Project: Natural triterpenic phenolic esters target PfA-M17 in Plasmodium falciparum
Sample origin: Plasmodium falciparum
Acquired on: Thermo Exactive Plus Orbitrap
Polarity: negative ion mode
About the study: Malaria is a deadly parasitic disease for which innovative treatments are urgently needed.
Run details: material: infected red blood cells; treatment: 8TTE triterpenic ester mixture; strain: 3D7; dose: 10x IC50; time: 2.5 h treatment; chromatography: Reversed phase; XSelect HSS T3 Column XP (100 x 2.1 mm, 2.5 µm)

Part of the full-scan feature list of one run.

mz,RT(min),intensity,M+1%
214.180,15.30,2.6e6,-
300.180,15.30,8.9e5,16
579.024,15.30,4.8e5,17
191.019,15.31,2.3e6,-
275.168,15.31,7.7e5,-
335.209,15.31,5.2e5,-
137.024,15.32,3.9e6,7
226.144,15.32,3.6e6,-
303.191,15.32,3.1e6,15
169.086,15.32,5.4e5,-
182.117,15.33,9.1e5,11
657.938,15.33,8.1e5,-
345.274,15.34,3.0e6,19
359.253,15.34,2.5e6,19
300.216,15.34,1.3e6,17
230.138,15.34,9.1e5,13
203.091,15.34,6.7e5,9
402.009,15.34,5.8e5,-
285.253,15.34,5.6e5,-
137.060,15.34,5.5e5,-
286.164,15.35,2.9e6,15
191.091,15.35,2.6e6,-
290.159,15.35,1.6e6,13
302.232,15.35,1.0e6,16
266.115,15.35,5.7e5,10
171.065,15.36,1.6e6,9
198.149,15.36,6.5e5,16
246.176,15.36,5.8e5,-
145.086,15.37,4.0e6,-
299.232,15.37,1.5e6,-
465.980,15.37,1.2e6,9
375.248,15.37,8.3e5,20
332.170,15.37,4.3e5,16
334.222,15.38,6.7e5,18
174.952,15.39,5.5e5,-
420.258,15.40,9.1e5,21
329.243,15.40,4.9e5,18
158.118,15.41,3.1e6,9
168.102,15.41,6.9e5,-
392.263,15.41,4.5e5,-
174.112,15.42,3.9e6,-
390.248,15.42,1.6e6,26
200.128,15.42,8.3e5,13
301.248,15.42,6.0e5,17
406.279,15.42,5.2e5,19
138.092,15.42,4.8e5,-
442.015,15.43,8.2e5,-
162.981,15.43,7.9e5,-
246.176,15.43,7.6e5,-
268.227,15.43,7.5e5,-
185.081,15.44,3.3e6,-
432.258,15.44,4.0e5,-
141.091,15.45,1.2e6,-
658.922,15.45,5.8e5,-
491.331,15.45,5.2e5,26
268.190,15.46,5.1e5,-
240.976,15.46,3.8e5,-
402.993,15.47,1.6e6,11
290.196,15.47,5.9e5,-
748.916,15.48,1.2e6,17
706.872,15.48,3.7e5,-
166.974,15.49,4.0e6,3
208.133,15.49,7.1e5,14
344.242,15.49,5.7e5,22
241.320,15.49,5.4e5,-
135.044,15.49,5.1e5,-
369.274,15.49,3.8e5,-
289.164,15.50,2.8e6,16
186.112,15.50,2.4e6,10
175.116,15.50,6.6e5,-
355.258,15.51,3.0e6,20
286.932,15.51,2.2e6,-
331.258,15.51,7.0e5,21
258.170,15.51,6.4e5,15
302.196,15.51,5.9e5,-
343.258,15.51,4.9e5,19
229.162,15.51,4.8e5,-
343.295,15.51,4.1e5,-
332.242,15.51,3.9e5,20
383.290,15.52,5.0e5,26
462.896,15.52,6.2e5,-
552.890,15.52,5.7e5,-
504.941,15.52,4.2e5,-
355.331,15.53,3.4e6,24
401.336,15.53,9.5e5,-
413.300,15.53,5.1e5,29
411.393,15.53,4.5e5,-
391.308,15.54,3.3e6,23
400.942,15.54,8.9e5,7
443.383,15.54,4.9e5,28
318.190,15.54,4.1e5,-
300.253,15.55,1.3e6,19
771.943,15.56,1.1e6,14
355.295,15.56,3.8e5,21
527.967,15.60,3.9e6,11
426.020,15.60,3.3e6,12
288.144,15.60,5.0e5,14
587.976,15.60,5.0e5,24
397.305,15.60,4.7e5,-
337.284,15.60,4.1e5,19
703.930,15.61,7.4e5,13
480.980,15.63,3.5e6,11
357.274,15.64,6.0e5,21
314.196,15.69,4.1e5,18
404.263,15.70,2.4e6,22
489.991,15.70,1.6e6,11
411.394,15.73,6.1e5,29
545.415,15.73,5.3e5,32
298.237,15.73,2.9e6,18
256.227,15.73,2.4e6,16
332.206,15.79,6.1e5,17
368.183,15.79,4.6e5,18
258.133,15.79,4.0e5,11
283.238,15.85,4.7e5,18
272.222,15.86,1.3e6,16
345.238,15.91,1.4e6,19
270.206,15.91,1.3e6,16
356.206,15.97,7.1e5,20
296.185,15.97,6.1e5,17
268.227,15.99,8.6e5,18
415.352,16.00,2.3e6,25
391.308,16.00,9.2e5,22
254.211,16.00,7.3e5,15
355.331,16.00,6.9e5,21
300.216,16.01,5.2e5,17
302.196,16.01,4.6e5,18
304.175,16.01,4.2e5,19
274.165,16.02,1.9e6,14
375.248,16.06,6.4e5,19
339.300,16.10,3.8e5,22
399.321,16.12,9.0e5,-
273.181,16.13,8.8e5,13
272.149,16.18,6.0e5,14
308.126,16.18,4.5e5,15
432.258,16.22,6.2e5,23
319.211,16.24,1.6e6,18
327.197,16.24,5.9e5,19
296.185,16.24,5.2e5,18
446.346,16.24,3.7e5,26
286.237,16.25,3.5e6,17
456.294,16.25,6.2e5,28
329.243,16.25,6.0e5,-
290.196,16.25,5.5e5,16
388.269,16.26,5.3e5,21
449.285,16.27,6.2e5,22
414.264,16.27,5.0e5,22
387.285,16.30,1.8e6,23
390.248,16.30,5.1e5,21
533.414,16.31,6.0e5,33
287.196,16.32,2.3e6,15
261.133,16.34,1.8e6,14
282.146,16.34,1.8e6,13
476.368,16.34,1.4e6,26
448.290,16.38,5.3e5,23
270.170,16.40,5.8e5,15
404.263,16.41,3.5e6,23
385.269,16.42,5.1e5,25
299.232,16.42,4.0e5,-
270.242,16.45,1.2e6,18
282.206,16.45,8.1e5,18
515.404,16.45,6.4e5,29
268.227,16.46,2.4e6,17
295.141,16.50,4.6e5,13
296.222,16.51,4.0e5,18
259.165,16.52,9.0e5,14
258.170,16.55,2.8e6,14
459.305,16.55,2.2e6,25
420.258,16.55,8.8e5,23
472.300,16.55,4.3e5,23
266.175,16.58,5.3e5,18
314.196,16.63,1.4e6,18
279.206,16.64,4.6e5,17
272.185,16.65,7.3e5,17
300.243,16.65,5.2e5,31
302.195,16.65,4.5e5,16
513.424,16.66,4.3e5,30
343.258,16.67,9.9e5,19
547.430,16.67,2.1e6,33
634.317,16.67,7.3e5,33
545.414,16.67,6.0e5,31
289.164,16.67,4.9e5,-
528.435,16.67,4.9e5,33
658.571,16.70,4.9e5,-
397.305,16.74,2.2e6,23
337.284,16.74,3.7e5,23
357.310,16.75,3.1e6,22
393.287,16.75,6.9e5,20
258.133,16.75,4.8e5,13
285.253,16.76,3.8e5,18
332.260,16.78,3.7e5,18
559.393,16.80,5.6e5,-
264.243,16.82,7.9e5,19
601.513,16.84,1.4e6,32
296.186,16.85,1.2e6,15
459.378,16.88,1.8e6,26
445.362,16.88,4.2e5,25
300.246,16.88,8.6e5,23
314.268,16.89,7.8e5,20
544.430,16.89,4.7e5,32
395.289,16.90,7.1e5,24
